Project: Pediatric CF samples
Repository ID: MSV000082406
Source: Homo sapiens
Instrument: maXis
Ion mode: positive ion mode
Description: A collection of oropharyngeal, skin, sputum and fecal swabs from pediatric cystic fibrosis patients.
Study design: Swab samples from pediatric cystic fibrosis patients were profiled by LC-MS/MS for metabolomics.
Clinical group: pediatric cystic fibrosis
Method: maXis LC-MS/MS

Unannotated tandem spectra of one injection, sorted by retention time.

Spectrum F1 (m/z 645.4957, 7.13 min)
- 133.0860   0.577
- 177.1115   0.381
- 221.1367   0.181
- 321.2344   0.269
- 337.0984   0.196
- 343.2172   0.325
- 353.2135   0.194
- 365.1346   1.000
- 459.2749   0.191
- 627.4672   0.472

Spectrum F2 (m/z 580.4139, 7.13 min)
- 133.0866   1.000
- 177.1093   0.277
- 221.1359   0.158
- 241.2173   0.174
- 283.1783   0.275
- 307.2676   0.167
- 315.2942   0.134
- 365.1290   0.143
- 366.1404   0.362
- 578.3844   0.168

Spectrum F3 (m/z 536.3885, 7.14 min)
- 89.0603   0.204
- 133.0869   0.788
- 165.0878   0.146
- 177.1111   1.000
- 221.1371   0.419
- 362.1230   0.238
- 365.1302   0.149
- 371.2207   0.213
- 503.1395   0.232
- 533.3328   0.332

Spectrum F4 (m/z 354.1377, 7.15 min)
- 105.0344   0.513
- 163.0734   0.122
- 249.1157   0.117
- 291.2686   0.141
- 304.0739   0.150
- 319.1916   0.638
- 320.1878   0.116
- 321.2251   0.415
- 337.2056   1.000
- 339.2406   0.294

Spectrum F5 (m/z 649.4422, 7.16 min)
- 163.0747   0.039
- 321.2325   0.044
- 337.1028   1.000
- 338.1062   0.172
- 353.1736   0.055
- 365.1359   0.202
- 366.1342   0.033
- 646.3976   0.043
- 647.3976   0.068
- 649.4493   0.751

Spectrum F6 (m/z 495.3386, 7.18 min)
- 133.0872   0.667
- 166.0881   0.372
- 177.1095   0.879
- 221.1325   0.521
- 239.1561   0.357
- 241.2164   1.000
- 283.1742   0.368
- 293.2124   0.365
- 333.1873   0.570
- 493.3085   0.445

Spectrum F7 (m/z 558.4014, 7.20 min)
- 89.0604   0.365
- 133.0855   1.000
- 177.1111   0.908
- 307.2623   0.397
- 371.2267   0.388
- 405.3720   0.308
- 419.3886   0.542
- 539.4131   0.551
- 543.4763   0.891
- 556.4358   0.422

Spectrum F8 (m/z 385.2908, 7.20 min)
- 121.1015   0.023
- 199.1220   0.021
- 303.2150   0.039
- 319.1945   0.032
- 322.2278   0.023
- 337.2056   0.060
- 339.2302   0.039
- 355.2135   0.102
- 356.2210   0.027
- 385.2910   1.000

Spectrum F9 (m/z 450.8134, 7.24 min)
- 89.0585   0.181
- 124.0799   0.091
- 133.0866   1.000
- 177.1121   0.279
- 221.1416   0.095
- 241.2161   0.486
- 265.1747   0.085
- 333.1923   0.095
- 365.1527   0.080
- 449.2861   0.131

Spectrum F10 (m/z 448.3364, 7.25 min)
- 89.0581   0.183
- 133.0856   1.000
- 177.1112   0.520
- 178.1164   0.103
- 207.1733   0.088
- 221.1413   0.176
- 241.2155   0.084
- 283.1770   0.123
- 289.1613   0.071
- 315.2769   0.071

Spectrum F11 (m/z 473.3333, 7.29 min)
- 89.0613   0.707
- 133.0863   1.000
- 177.1122   0.606
- 221.1353   0.230
- 265.1586   0.172
- 283.1837   0.118
- 331.1739   0.158
- 333.1885   0.204
- 375.1995   0.227
- 377.2162   0.131

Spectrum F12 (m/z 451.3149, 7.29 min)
- 89.0612   0.522
- 133.0870   0.832
- 177.1118   1.000
- 221.1369   0.214
- 241.2141   0.557
- 283.1744   0.262
- 333.1895   0.249
- 375.1965   0.235
- 419.2263   0.256
- 433.1870   0.216

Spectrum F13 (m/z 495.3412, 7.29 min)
- 85.0996   0.229
- 89.0618   0.298
- 133.0851   0.478
- 144.0767   0.239
- 177.1126   0.866
- 178.1196   0.208
- 221.1393   0.222
- 241.2148   1.000
- 283.1712   0.373
- 333.1897   0.375

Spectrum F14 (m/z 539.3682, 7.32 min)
- 89.0601   0.279
- 133.0851   0.986
- 177.1130   0.628
- 221.1384   0.244
- 241.2155   1.000
- 261.1092   0.211
- 283.1771   0.331
- 337.2026   0.298
- 339.2372   0.273
- 537.3800   0.200

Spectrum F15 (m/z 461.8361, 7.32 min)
- 89.0589   0.150
- 133.0854   0.168
- 240.1498   0.062
- 259.1722   0.063
- 277.1838   1.000
- 278.1870   0.318
- 279.1453   0.064
- 279.1800   0.162
- 459.2632   0.091
- 459.3465   0.716

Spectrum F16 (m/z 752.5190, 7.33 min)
- 89.0625   0.015
- 133.0885   0.017
- 177.1110   0.019
- 337.1010   0.036
- 553.2427   0.028
- 748.5527   0.017
- 749.5063   0.024
- 749.5519   0.021
- 750.4467   0.016
- 752.5176   1.000

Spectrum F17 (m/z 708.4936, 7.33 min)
- 134.0887   0.025
- 293.2080   0.013
- 327.1855   0.013
- 337.1052   0.047
- 365.1344   0.278
- 366.1371   0.048
- 705.4754   0.056
- 706.4789   0.014
- 708.4919   1.000

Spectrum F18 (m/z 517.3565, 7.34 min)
- 89.0608   0.282
- 133.0846   1.000
- 166.0873   0.128
- 177.1116   0.741
- 221.1385   0.199
- 283.1703   0.199
- 331.1721   0.132
- 333.1868   0.198
- 375.1985   0.153
- 515.3282   0.126

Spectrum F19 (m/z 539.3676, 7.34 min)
- 89.0586   0.417
- 133.0858   0.997
- 177.1127   0.977
- 221.1371   0.457
- 241.2156   1.000
- 261.1091   0.251
- 337.2014   0.348
- 339.2326   0.249
- 341.2062   0.258
- 375.1977   0.250

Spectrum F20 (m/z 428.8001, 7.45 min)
- 133.0876   1.000
- 177.1106   0.551
- 263.1305   0.289
- 283.1750   0.334
- 287.1418   0.222
- 333.1803   0.230
- 371.2087   0.333
- 377.2106   0.282
- 393.2068   0.278
- 406.2567   0.235

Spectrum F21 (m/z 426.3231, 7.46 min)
- 80.0534   0.139
- 89.0624   0.417
- 124.0824   0.160
- 133.0872   1.000
- 173.1344   0.127
- 177.1102   0.367
- 178.1166   0.170
- 221.1345   0.397
- 239.1414   0.243
- 424.1790   0.150

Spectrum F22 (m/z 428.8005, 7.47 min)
- 89.0608   0.324
- 133.0863   1.000
- 159.1176   0.484
- 177.1082   0.453
- 283.1771   0.405
- 285.1820   0.412
- 289.1645   0.436
- 371.2064   0.666
- 377.2117   0.525
- 427.2990   0.372

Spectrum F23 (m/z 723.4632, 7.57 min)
- 251.0889   0.032
- 279.2254   0.023
- 327.1980   0.022
- 355.2796   0.040
- 383.2553   0.022
- 421.7834   0.029
- 663.4606   0.022
- 679.4193   0.040
- 721.4923   0.436
- 723.4635   1.000

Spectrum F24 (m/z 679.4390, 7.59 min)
- 337.1033   0.371
- 338.1044   0.086
- 365.1342   1.000
- 366.1374   0.308
- 367.1354   0.030
- 502.3732   0.027
- 516.3856   0.027
- 677.4459   0.203
- 677.4742   0.218
- 679.4381   0.604

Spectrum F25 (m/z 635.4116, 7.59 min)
- 103.0393   0.021
- 133.0836   0.031
- 319.2199   0.039
- 321.2046   0.021
- 337.1031   0.374
- 338.1057   0.075
- 355.2750   0.028
- 633.3109   0.039
- 633.4268   0.447
- 635.4090   1.000

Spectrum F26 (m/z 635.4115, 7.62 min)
- 319.2187   0.034
- 325.2008   0.025
- 337.1025   0.346
- 338.1071   0.070
- 357.2455   0.028
- 365.1279   0.039
- 591.3782   0.026
- 632.4165   0.051
- 633.4156   0.582
- 635.4093   1.000

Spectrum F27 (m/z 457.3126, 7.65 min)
- 91.0900   0.042
- 122.0696   0.039
- 205.1626   0.045
- 231.0822   0.077
- 275.1051   0.180
- 337.1748   0.045
- 345.2341   0.046
- 399.3042   0.144
- 455.3341   0.104
- 457.3122   1.000

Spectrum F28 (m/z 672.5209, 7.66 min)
- 89.0575   0.141
- 133.0849   0.278
- 177.1095   0.270
- 341.2652   0.149
- 355.2803   1.000
- 356.2820   0.361
- 357.2874   0.065
- 415.2525   0.073
- 655.4809   0.073
- 672.5289   0.129

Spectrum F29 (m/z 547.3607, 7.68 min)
- 233.0748   0.057
- 261.1038   0.047
- 311.2529   0.027
- 337.1031   0.227
- 338.1092   0.047
- 427.3455   0.026
- 487.3625   0.075
- 503.3188   0.034
- 545.3639   1.000
- 547.3616   0.397

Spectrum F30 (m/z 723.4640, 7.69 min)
- 137.0412   0.028
- 185.1181   0.026
- 313.2118   0.031
- 340.0732   0.031
- 411.6993   0.027
- 663.4783   0.027
- 679.4157   0.044
- 680.4194   0.028
- 721.5000   0.765
- 723.4646   1.000

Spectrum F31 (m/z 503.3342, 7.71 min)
- 134.0884   0.026
- 236.1671   0.030
- 246.9122   0.026
- 315.2312   0.024
- 319.1311   0.062
- 425.3334   0.031
- 443.3289   0.078
- 501.2564   0.033
- 501.3373   1.000
- 503.3336   0.356

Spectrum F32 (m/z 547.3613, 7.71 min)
- 283.2569   0.029
- 337.0993   0.139
- 425.3394   0.026
- 426.2266   0.021
- 487.3589   0.110
- 488.3683   0.025
- 503.3291   0.037
- 545.3660   1.000
- 545.6992   0.022
- 547.3582   0.414

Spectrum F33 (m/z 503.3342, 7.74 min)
- 149.1302   0.023
- 319.1333   0.051
- 337.0950   0.030
- 443.3388   0.039
- 444.3323   0.033
- 459.2978   0.023
- 501.3380   1.000
- 501.3764   0.872
- 501.5199   0.022
- 503.3386   0.271

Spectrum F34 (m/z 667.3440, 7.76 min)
- 325.1966   0.689
- 325.2533   0.020
- 326.1980   0.137
- 355.2810   0.271
- 365.1342   1.000
- 366.1382   0.200
- 663.4719   0.110
- 664.4675   0.315
- 665.3988   0.024
- 665.4634   0.084

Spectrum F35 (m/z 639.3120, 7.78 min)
- 89.0583   0.013
- 177.1091   0.013
- 325.1979   1.000
- 326.1982   0.164
- 327.2016   0.020
- 337.1039   0.777
- 338.1040   0.157
- 339.1060   0.030
- 636.4162   0.023
- 637.4166   0.028

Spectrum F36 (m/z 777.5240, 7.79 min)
- 219.1089   0.026
- 337.1014   0.046
- 355.2796   1.000
- 356.2874   0.187
- 389.1677   0.046
- 445.2306   0.985
- 446.2330   0.220
- 447.2353   0.036
- 633.4332   0.039
- 775.5491   0.025

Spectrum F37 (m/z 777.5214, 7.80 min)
- 180.9852   0.039
- 337.1048   0.031
- 355.2411   0.040
- 355.2796   0.652
- 356.2788   0.170
- 371.1583   0.037
- 445.2305   1.000
- 446.2331   0.106
- 479.2880   0.034
- 634.4362   0.032

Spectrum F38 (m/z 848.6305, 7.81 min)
- 89.0592   0.228
- 133.0846   1.000
- 177.1151   0.397
- 197.2249   0.260
- 221.1393   0.164
- 285.2725   0.244
- 355.2733   0.152
- 831.6008   0.352
- 832.5991   0.180
- 848.6273   0.946

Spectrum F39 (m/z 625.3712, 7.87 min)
- 311.2547   0.172
- 312.2568   0.049
- 325.1955   0.093
- 326.2043   0.022
- 337.1037   1.000
- 338.1082   0.175
- 339.1116   0.038
- 413.3736   0.023
- 415.2592   0.020
- 622.4440   0.020

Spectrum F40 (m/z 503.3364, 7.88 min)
- 175.1313   0.018
- 305.1474   0.020
- 439.3166   0.029
- 440.3510   0.020
- 443.3361   0.098
- 485.3242   0.149
- 486.3273   0.027
- 501.3439   0.944
- 501.3686   1.000
- 503.3367   0.299

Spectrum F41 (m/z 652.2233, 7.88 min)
- 163.0718   0.010
- 311.2552   0.038
- 337.1038   1.000
- 337.1793   0.010
- 338.1068   0.255
- 339.1077   0.040
- 365.1364   0.288
- 366.1371   0.053
- 367.1398   0.011
- 649.4446   0.013

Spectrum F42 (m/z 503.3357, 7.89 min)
- 95.0535   0.020
- 125.0980   0.023
- 359.2277   0.017
- 433.2869   0.019
- 440.3229   0.022
- 443.3394   0.075
- 485.3213   0.050
- 486.3639   0.017
- 501.3750   1.000
- 503.3347   0.330

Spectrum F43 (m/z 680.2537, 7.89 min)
- 337.1032   0.483
- 338.1079   0.088
- 355.2811   0.042
- 365.1358   1.000
- 366.1379   0.245
- 367.1439   0.024
- 500.4319   0.018
- 501.4399   0.020
- 677.4745   0.135
- 678.4845   0.061

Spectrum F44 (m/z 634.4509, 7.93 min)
- 299.1237   0.088
- 312.2604   0.088
- 319.2219   0.091
- 337.1031   1.000
- 338.1042   0.336
- 355.2778   0.105
- 365.1407   0.087
- 631.4382   0.206
- 632.4182   0.111
- 634.4492   0.625

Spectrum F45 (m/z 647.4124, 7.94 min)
- 149.0598   0.075
- 150.0674   0.023
- 163.0737   0.040
- 337.1027   1.000
- 338.1004   0.026
- 355.2759   0.023
- 365.1332   0.018
- 465.3150   0.021
- 645.4390   0.027
- 647.4153   0.143

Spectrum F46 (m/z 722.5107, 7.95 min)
- 142.9379   0.114
- 227.1436   0.071
- 265.0568   0.076
- 337.1060   0.119
- 344.1513   0.093
- 355.2775   0.199
- 409.2705   0.106
- 451.2657   0.114
- 539.4469   0.068
- 722.5078   1.000

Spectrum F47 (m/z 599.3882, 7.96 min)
- 111.1251   0.064
- 117.0942   0.073
- 164.9156   0.063
- 177.1101   0.059
- 261.1117   0.082
- 311.2556   1.000
- 312.2584   0.089
- 355.2737   0.115
- 365.1381   0.151
- 599.3900   0.585

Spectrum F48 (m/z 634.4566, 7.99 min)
- 164.9179   0.061
- 311.2550   0.050
- 337.1027   0.224
- 338.1067   0.077
- 349.2663   0.086
- 365.1339   0.056
- 368.1448   0.048
- 631.4169   0.422
- 632.4158   0.319
- 634.4506   1.000

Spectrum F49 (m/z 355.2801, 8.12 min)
- 98.9689   0.091
- 103.0593   0.068
- 116.9894   0.095
- 147.1113   0.069
- 185.1344   0.073
- 199.1420   0.065
- 202.1115   0.072
- 219.1605   0.072
- 265.1448   0.065
- 355.2784   1.000

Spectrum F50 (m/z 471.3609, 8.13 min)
- 97.0666   0.071
- 107.0511   0.072
- 133.1005   0.085
- 157.0853   0.096
- 189.1629   0.156
- 339.3191   0.066
- 411.3199   0.099
- 468.3385   0.070
- 469.3239   0.090
- 471.3630   1.000

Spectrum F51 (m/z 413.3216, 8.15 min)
- 97.0623   0.056
- 128.0689   0.035
- 131.0823   0.060
- 155.0877   0.035
- 201.1279   0.071
- 211.1464   0.039
- 251.1850   0.036
- 299.1940   0.042
- 411.3624   0.120
- 413.3232   1.000

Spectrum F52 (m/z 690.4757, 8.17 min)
- 142.0855   0.296
- 154.0857   0.727
- 155.0891   0.180
- 233.0791   0.153
- 337.1051   1.000
- 365.1349   0.344
- 492.4026   0.166
- 510.4130   0.711
- 511.4160   0.177
- 688.4627   0.151

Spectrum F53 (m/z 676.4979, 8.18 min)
- 133.0881   0.015
- 149.0594   0.026
- 163.0727   0.024
- 289.2518   0.022
- 333.2706   0.022
- 337.1025   0.501
- 338.1067   0.043
- 365.1340   1.000
- 366.1376   0.130
- 659.4713   0.014

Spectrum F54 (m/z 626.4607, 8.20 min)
- 145.0998   0.082
- 171.1151   0.112
- 337.1043   0.627
- 338.1039   0.101
- 393.3488   0.455
- 394.3551   0.227
- 395.3642   1.000
- 396.3683   0.397
- 411.3634   0.451
- 412.3655   0.175

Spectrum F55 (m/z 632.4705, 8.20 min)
- 133.0880   0.679
- 201.0418   0.414
- 289.2477   0.298
- 333.2796   0.337
- 337.1005   1.000
- 338.1331   0.496
- 412.3633   0.276
- 613.4114   0.541
- 614.4126   0.283
- 629.4070   0.552

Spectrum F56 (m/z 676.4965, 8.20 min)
- 133.0891   0.012
- 163.0774   0.037
- 164.0795   0.015
- 333.2741   0.014
- 334.2774   0.017
- 337.1020   0.551
- 338.1083   0.073
- 365.1356   1.000
- 365.2528   0.010
- 366.1377   0.115

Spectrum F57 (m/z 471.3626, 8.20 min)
- 107.0883   0.062
- 121.1018   0.089
- 131.0889   0.061
- 149.1304   0.080
- 189.1297   0.066
- 233.0685   0.062
- 261.1154   0.131
- 327.2322   0.068
- 453.3410   0.116
- 471.3613   1.000

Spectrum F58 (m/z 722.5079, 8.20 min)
- 133.0854   0.147
- 337.0993   0.224
- 338.1070   0.187
- 379.2633   0.122
- 405.2659   0.099
- 407.2693   0.151
- 719.4268   0.215
- 720.4420   0.130
- 720.5219   0.171
- 722.5096   1.000

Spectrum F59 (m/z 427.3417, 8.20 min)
- 91.0704   0.602
- 105.0708   0.720
- 109.1018   0.652
- 157.1033   0.883
- 159.1179   0.799
- 161.1297   0.617
- 183.1135   0.898
- 225.1605   0.602
- 393.3447   1.000
- 411.3613   0.769

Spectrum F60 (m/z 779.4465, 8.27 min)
- 275.2033   0.047
- 337.1033   0.481
- 338.1058   0.104
- 365.1405   0.082
- 411.3630   0.113
- 453.3282   0.052
- 459.2843   0.045
- 465.3322   1.000
- 466.3405   0.401
- 777.5115   0.049

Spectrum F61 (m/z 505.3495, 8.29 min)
- 91.0658   0.036
- 147.1210   0.037
- 156.0668   0.033
- 185.1125   0.039
- 200.1820   0.033
- 487.2932   0.032
- 502.3815   0.102
- 503.3334   0.062
- 503.3860   0.034
- 505.3466   1.000

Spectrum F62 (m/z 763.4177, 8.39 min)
- 153.0909   0.026
- 337.1056   0.144
- 366.1576   0.020
- 449.3020   1.000
- 450.3058   0.321
- 451.3092   0.068
- 452.3088   0.022
- 467.3146   0.031
- 615.4221   0.028
- 761.5200   0.035

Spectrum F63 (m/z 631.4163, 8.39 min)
- 133.1007   0.062
- 290.0800   0.066
- 337.1045   0.115
- 365.1424   0.060
- 395.3715   0.084
- 466.3622   0.065
- 628.3920   0.106
- 629.4001   0.087
- 629.4323   0.106
- 631.4163   1.000

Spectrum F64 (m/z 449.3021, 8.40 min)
- 123.1200   0.067
- 143.0754   0.068
- 146.1140   0.065
- 171.1149   0.098
- 187.1465   0.091
- 394.3507   0.062
- 411.3655   0.065
- 447.2861   0.079
- 447.3291   0.058
- 449.2996   1.000

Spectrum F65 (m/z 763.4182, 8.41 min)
- 337.1030   0.269
- 417.2893   0.061
- 445.3336   0.050
- 449.2999   1.000
- 450.3062   0.246
- 451.3045   0.101
- 465.3358   0.063
- 467.3113   0.085
- 586.4675   0.052
- 761.5166   0.055

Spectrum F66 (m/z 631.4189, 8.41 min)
- 174.1096   0.090
- 265.1639   0.097
- 277.2112   0.094
- 290.0918   0.150
- 337.1151   0.143
- 395.3675   0.120
- 628.4144   0.113
- 629.3966   0.198
- 629.4363   0.150
- 631.4130   1.000

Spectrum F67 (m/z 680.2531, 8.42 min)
- 243.0971   0.012
- 337.1032   0.491
- 338.1082   0.112
- 339.1121   0.018
- 365.1350   1.000
- 366.1380   0.199
- 367.1430   0.020
- 514.4163   0.017
- 515.4081   0.012
- 615.4153   0.017

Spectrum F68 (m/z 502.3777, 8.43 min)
- 156.0906   0.074
- 161.0929   0.067
- 165.0911   0.142
- 188.0710   0.070
- 241.1545   0.078
- 255.2054   0.071
- 361.2600   0.070
- 418.2607   0.077
- 499.3668   0.081
- 502.3744   1.000

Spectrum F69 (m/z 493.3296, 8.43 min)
- 85.1009   0.055
- 95.0838   0.055
- 189.7829   0.055
- 245.2043   0.067
- 307.1105   0.147
- 442.3487   0.054
- 453.3573   0.084
- 470.3344   0.054
- 477.3250   0.109
- 493.3297   1.000

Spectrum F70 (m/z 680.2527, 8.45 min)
- 176.0896   0.018
- 337.1037   0.526
- 338.1071   0.129
- 339.1121   0.012
- 365.1346   1.000
- 366.1370   0.227
- 367.1390   0.032
- 496.3981   0.014
- 514.4116   0.047
- 515.4166   0.019

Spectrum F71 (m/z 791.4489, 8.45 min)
- 337.1022   1.000
- 338.1082   0.174
- 339.1170   0.031
- 365.1332   0.027
- 445.2235   0.024
- 449.3002   0.077
- 477.3303   0.395
- 478.3324   0.129
- 479.3432   0.035
- 789.5320   0.039

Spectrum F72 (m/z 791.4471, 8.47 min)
- 163.0766   0.096
- 337.1032   1.000
- 338.1044   0.206
- 365.1358   0.250
- 366.1417   0.097
- 449.3019   0.307
- 477.3309   0.540
- 478.3296   0.148
- 479.3484   0.104
- 789.5379   0.077

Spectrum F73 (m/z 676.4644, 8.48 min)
- 158.0791   0.029
- 163.0756   0.036
- 337.1034   0.606
- 338.1078   0.040
- 365.1349   1.000
- 366.1382   0.149
- 496.3975   0.025
- 512.4280   0.081
- 513.4337   0.027
- 514.4064   0.052

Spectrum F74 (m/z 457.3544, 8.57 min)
- 173.1314   0.619
- 185.1309   0.723
- 393.3304   0.551
- 419.3282   0.694
- 423.3239   0.665
- 424.3277   0.709
- 437.3458   0.662
- 439.3134   0.918
- 441.3318   0.644
- 455.3424   1.000

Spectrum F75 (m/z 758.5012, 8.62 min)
- 184.0703   0.108
- 276.2312   0.050
- 283.2674   0.055
- 293.2025   0.051
- 327.2910   0.055
- 337.1003   0.129
- 365.1274   0.056
- 445.2311   0.184
- 756.4651   0.048
- 758.5016   1.000

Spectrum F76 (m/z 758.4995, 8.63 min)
- 184.0720   0.201
- 189.1114   0.064
- 300.2876   0.072
- 337.0956   0.127
- 365.1399   0.067
- 419.3076   0.057
- 427.3259   0.049
- 445.2288   0.151
- 445.2944   0.088
- 758.5018   1.000

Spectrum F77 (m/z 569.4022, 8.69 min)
- 109.1021   0.101
- 167.1469   0.110
- 315.1243   0.108
- 321.3362   0.093
- 337.1071   0.135
- 387.3299   0.096
- 425.2143   0.096
- 443.3452   0.106
- 509.3347   0.108
- 569.3969   1.000

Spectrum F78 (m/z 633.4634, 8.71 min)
- 321.2124   0.078
- 333.1699   0.078
- 335.2233   0.124
- 337.1029   0.187
- 365.1336   0.184
- 366.1322   0.064
- 377.3024   0.062
- 630.4457   0.069
- 631.4359   1.000
- 633.4582   0.167

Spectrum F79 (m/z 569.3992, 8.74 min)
- 95.0888   0.175
- 97.0655   0.093
- 148.1080   0.121
- 171.1256   0.109
- 177.0690   0.098
- 189.1651   0.088
- 289.1840   0.090
- 309.2826   0.171
- 444.3225   0.096
- 569.4064   1.000

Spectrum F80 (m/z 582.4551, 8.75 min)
- 81.0731   0.029
- 187.1354   0.037
- 189.0942   0.035
- 264.2831   0.031
- 267.1608   0.118
- 281.2437   0.037
- 283.2613   1.000
- 284.2620   0.228
- 337.0992   0.114
- 465.2858   0.031

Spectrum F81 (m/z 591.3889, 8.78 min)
- 121.1012   0.060
- 253.1920   0.054
- 337.1001   0.124
- 394.3536   0.057
- 411.3622   1.000
- 412.3594   0.273
- 413.3758   0.190
- 429.3707   0.066
- 588.4150   0.064
- 589.4138   0.076

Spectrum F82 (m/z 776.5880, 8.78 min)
- 179.1059   0.184
- 296.2604   0.292
- 300.2896   0.327
- 301.2959   0.190
- 337.1019   1.000
- 365.1325   0.285
- 463.3278   0.307
- 465.3199   0.255
- 578.5145   0.319
- 596.5201   0.414

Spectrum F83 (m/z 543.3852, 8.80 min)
- 105.0714   0.051
- 121.0992   0.053
- 247.1242   0.050
- 327.1949   0.050
- 333.2451   0.080
- 337.1045   0.148
- 359.3138   0.052
- 447.3149   0.060
- 541.3978   0.108
- 543.3875   1.000

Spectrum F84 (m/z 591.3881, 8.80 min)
- 109.1011   0.063
- 164.1509   0.045
- 309.1568   0.050
- 337.1057   0.116
- 365.1401   0.052
- 393.3551   0.041
- 411.3615   1.000
- 412.3641   0.312
- 413.3709   0.041
- 429.3729   0.053

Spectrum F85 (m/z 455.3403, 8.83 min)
- 96.0900   0.280
- 121.0660   0.273
- 173.1336   0.485
- 181.1080   0.273
- 187.1498   0.285
- 251.1802   0.273
- 407.3204   0.298
- 437.3355   0.544
- 452.3184   0.264
- 453.3329   1.000

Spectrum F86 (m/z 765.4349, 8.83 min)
- 283.2640   0.060
- 337.1046   1.000
- 338.1090   0.250
- 339.1013   0.044
- 365.1294   0.056
- 366.1340   0.050
- 449.3217   0.045
- 451.2437   0.043
- 451.3174   0.154
- 763.5736   0.116

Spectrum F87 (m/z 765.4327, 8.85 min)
- 283.2661   0.079
- 301.2122   0.070
- 337.1024   1.000
- 338.1059   0.146
- 365.1357   0.101
- 449.3195   0.065
- 451.3185   0.127
- 452.3172   0.103
- 763.4642   0.084
- 763.5674   0.120

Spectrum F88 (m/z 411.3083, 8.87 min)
- 107.0843   0.154
- 133.1003   0.092
- 135.1139   0.088
- 157.0993   0.097
- 185.1263   0.091
- 207.1691   0.086
- 225.1313   0.093
- 276.2022   0.088
- 409.3084   0.142
- 411.3097   1.000

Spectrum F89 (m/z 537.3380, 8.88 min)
- 199.1341   0.117
- 211.0943   0.152
- 235.1298   0.149
- 283.2528   0.105
- 335.2199   0.459
- 336.2202   0.126
- 493.3237   0.166
- 534.3779   0.221
- 535.3427   0.418
- 535.3908   1.000

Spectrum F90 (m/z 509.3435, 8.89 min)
- 197.0777   0.030
- 365.1325   0.030
- 465.3351   0.058
- 467.3402   0.030
- 491.3135   0.058
- 492.3162   0.026
- 493.3258   0.041
- 506.3347   0.027
- 507.3530   0.226
- 509.3441   1.000

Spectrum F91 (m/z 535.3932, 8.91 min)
- 119.0860   0.055
- 195.0983   0.115
- 209.1149   0.085
- 229.1451   0.064
- 335.2171   0.574
- 477.3322   0.121
- 493.3203   0.094
- 515.3615   0.060
- 533.3826   0.343
- 535.3927   1.000

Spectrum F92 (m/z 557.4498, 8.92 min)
- 217.0782   0.067
- 301.2100   1.000
- 302.2119   0.174
- 319.2198   0.062
- 357.1972   0.118
- 515.3042   0.055
- 519.3077   0.155
- 520.3061   0.055
- 555.3674   0.065
- 555.4184   0.079

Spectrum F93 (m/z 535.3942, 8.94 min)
- 195.0986   0.330
- 221.1119   0.068
- 335.2151   0.358
- 336.2201   0.127
- 433.3045   0.093
- 493.3248   0.335
- 494.3266   0.066
- 533.3270   0.097
- 533.3742   0.387
- 535.3931   1.000

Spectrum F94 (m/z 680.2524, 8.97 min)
- 199.1361   0.016
- 243.0999   0.020
- 337.1033   0.504
- 338.1064   0.126
- 339.1102   0.024
- 365.1341   1.000
- 366.1391   0.175
- 367.1423   0.043
- 677.4347   0.020
- 678.4280   0.020

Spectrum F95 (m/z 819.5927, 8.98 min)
- 337.1007   0.046
- 365.1372   0.036
- 378.3070   0.031
- 419.2730   0.029
- 421.2912   1.000
- 422.2943   0.175
- 423.3042   0.176
- 424.3143   0.039
- 817.5207   0.029
- 817.5880   0.032

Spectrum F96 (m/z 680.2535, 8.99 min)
- 337.1036   0.364
- 338.1077   0.070
- 365.1352   1.000
- 366.1391   0.203
- 367.1440   0.018
- 369.2689   0.013
- 439.3161   0.013
- 676.4164   0.015
- 677.4532   0.034
- 678.4375   0.012

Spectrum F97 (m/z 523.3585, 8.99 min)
- 123.1136   0.055
- 209.0782   0.069
- 211.0921   0.296
- 267.1161   0.107
- 313.2738   0.200
- 314.2813   0.080
- 520.3656   0.062
- 521.3417   0.076
- 521.3782   0.119
- 523.3554   1.000

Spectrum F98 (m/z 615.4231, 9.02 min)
- 177.1605   0.036
- 261.2259   0.038
- 317.1703   0.083
- 319.1758   0.043
- 337.1000   0.083
- 425.3389   0.048
- 427.3604   0.048
- 457.3180   0.037
- 613.4317   0.120
- 615.4235   1.000

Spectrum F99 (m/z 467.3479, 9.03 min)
- 107.0832   0.066
- 109.1023   0.170
- 137.1345   0.120
- 155.0892   0.065
- 213.1602   0.094
- 214.0936   0.062
- 464.3766   0.077
- 465.2917   0.067
- 465.3294   0.172
- 467.3441   1.000

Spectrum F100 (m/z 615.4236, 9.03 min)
- 140.0631   0.091
- 164.9205   0.082
- 261.1881   0.088
- 317.1754   0.300
- 337.1030   1.000
- 409.3858   0.063
- 427.3575   0.262
- 428.3556   0.076
- 613.3987   0.220
- 615.4245   0.837

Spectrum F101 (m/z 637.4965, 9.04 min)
- 199.1322   0.428
- 227.1627   0.151
- 337.1056   0.383
- 337.2339   0.218
- 339.2540   0.156
- 571.4013   0.122
- 634.4729   0.403
- 635.4147   0.339
- 635.4778   0.631
- 637.4974   1.000

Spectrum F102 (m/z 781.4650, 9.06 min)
- 117.0934   0.062
- 143.0703   0.060
- 227.1264   0.059
- 337.1019   1.000
- 338.1079   0.242
- 365.1386   0.074
- 465.3290   0.164
- 467.3498   0.066
- 469.3314   0.055
- 779.5278   0.064

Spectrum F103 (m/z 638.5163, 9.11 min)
- 283.1741   0.421
- 321.2509   0.568
- 325.2010   0.704
- 326.1976   0.375
- 365.3418   0.625
- 366.3361   0.408
- 571.3957   1.000
- 635.4119   0.650
- 635.4753   0.799
- 636.3271   0.372

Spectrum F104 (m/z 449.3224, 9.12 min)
- 117.0705   0.075
- 121.0970   0.096
- 122.1031   0.066
- 135.1190   0.065
- 152.0791   0.073
- 187.1527   0.148
- 245.1913   0.067
- 413.3387   0.085
- 431.3541   0.091
- 449.3259   1.000

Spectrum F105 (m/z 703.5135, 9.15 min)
- 195.1236   0.143
- 233.1770   0.153
- 337.1029   0.281
- 338.1079   0.118
- 365.1344   1.000
- 377.3213   0.181
- 540.4572   0.583
- 541.4592   0.239
- 542.4365   0.471
- 701.5083   0.177

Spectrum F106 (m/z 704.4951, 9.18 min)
- 337.0999   0.102
- 365.1365   0.885
- 366.1364   0.100
- 522.4496   0.060
- 540.4608   0.564
- 541.4629   0.219
- 542.4407   1.000
- 543.4396   0.354
- 544.4401   0.090
- 702.5106   0.176

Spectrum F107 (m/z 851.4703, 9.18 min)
- 133.0841   0.124
- 217.1233   0.088
- 283.2631   0.346
- 337.1019   1.000
- 338.1011   0.284
- 508.4244   0.090
- 509.3904   0.103
- 535.4026   0.097
- 849.5831   0.195
- 849.6324   0.162

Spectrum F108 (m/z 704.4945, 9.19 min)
- 158.0806   0.104
- 337.1007   0.104
- 365.1340   1.000
- 366.1406   0.144
- 524.4341   0.127
- 540.4580   0.390
- 541.4677   0.128
- 542.4375   0.572
- 543.4414   0.327
- 701.5117   0.105

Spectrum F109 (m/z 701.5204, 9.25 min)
- 175.1319   0.159
- 233.1768   0.144
- 337.1033   0.638
- 338.1022   0.281
- 522.4479   0.329
- 540.4609   1.000
- 541.4657   0.474
- 542.4393   0.316
- 699.4692   0.230
- 701.5187   0.713

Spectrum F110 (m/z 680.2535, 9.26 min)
- 199.1317   0.013
- 337.1024   0.577
- 337.1882   0.012
- 338.1075   0.111
- 339.1059   0.027
- 365.1336   1.000
- 366.1377   0.241
- 367.1387   0.021
- 662.6042   0.013
- 677.4580   0.018

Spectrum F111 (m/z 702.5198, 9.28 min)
- 117.0898   0.350
- 175.1338   0.404
- 337.1035   0.525
- 338.1040   0.227
- 365.1293   0.446
- 377.3266   0.300
- 540.4556   1.000
- 541.4601   0.322
- 542.4390   0.313
- 702.5126   0.374

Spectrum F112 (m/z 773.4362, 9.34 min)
- 337.1036   0.291
- 338.1043   0.085
- 365.1294   0.052
- 438.3398   0.024
- 457.3032   0.042
- 458.3071   0.028
- 459.3219   1.000
- 460.3247   0.268
- 461.3304   0.054
- 477.3366   0.031

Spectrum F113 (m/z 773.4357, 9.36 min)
- 337.1026   0.236
- 338.1058   0.063
- 457.3121   0.022
- 459.3205   1.000
- 460.3268   0.273
- 461.3264   0.057
- 477.3228   0.018

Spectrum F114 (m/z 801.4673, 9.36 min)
- 337.1055   0.032
- 365.1330   0.574
- 366.1349   0.094
- 438.3423   0.039
- 439.3487   0.027
- 457.3048   0.042
- 459.3212   1.000
- 460.3252   0.295
- 461.3313   0.067
- 799.5869   0.104

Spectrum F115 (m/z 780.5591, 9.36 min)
- 117.0880   0.228
- 177.1077   0.098
- 184.0712   0.092
- 337.1035   0.290
- 338.1196   0.103
- 365.1270   0.115
- 437.3520   0.095
- 459.3170   0.110
- 505.3190   0.114
- 780.5566   1.000

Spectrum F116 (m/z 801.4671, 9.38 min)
- 337.1001   0.058
- 338.1117   0.030
- 365.1348   0.559
- 366.1378   0.130
- 459.3216   1.000
- 460.3254   0.343
- 461.3296   0.052
- 477.3228   0.024
- 478.3289   0.029
- 799.5896   0.053

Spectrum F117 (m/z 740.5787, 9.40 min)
- 197.1535   0.172
- 241.1789   0.101
- 337.1040   1.000
- 338.1077   0.226
- 365.1402   0.099
- 379.3505   0.126
- 397.3778   0.122
- 423.3229   0.742
- 424.3242   0.386
- 738.5100   0.099

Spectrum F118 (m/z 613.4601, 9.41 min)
- 139.0739   0.180
- 171.1228   0.094
- 178.1185   0.094
- 261.1287   0.276
- 309.2791   0.095
- 337.1003   0.231
- 421.3489   0.137
- 534.3754   0.098
- 611.4536   0.150
- 613.4580   1.000
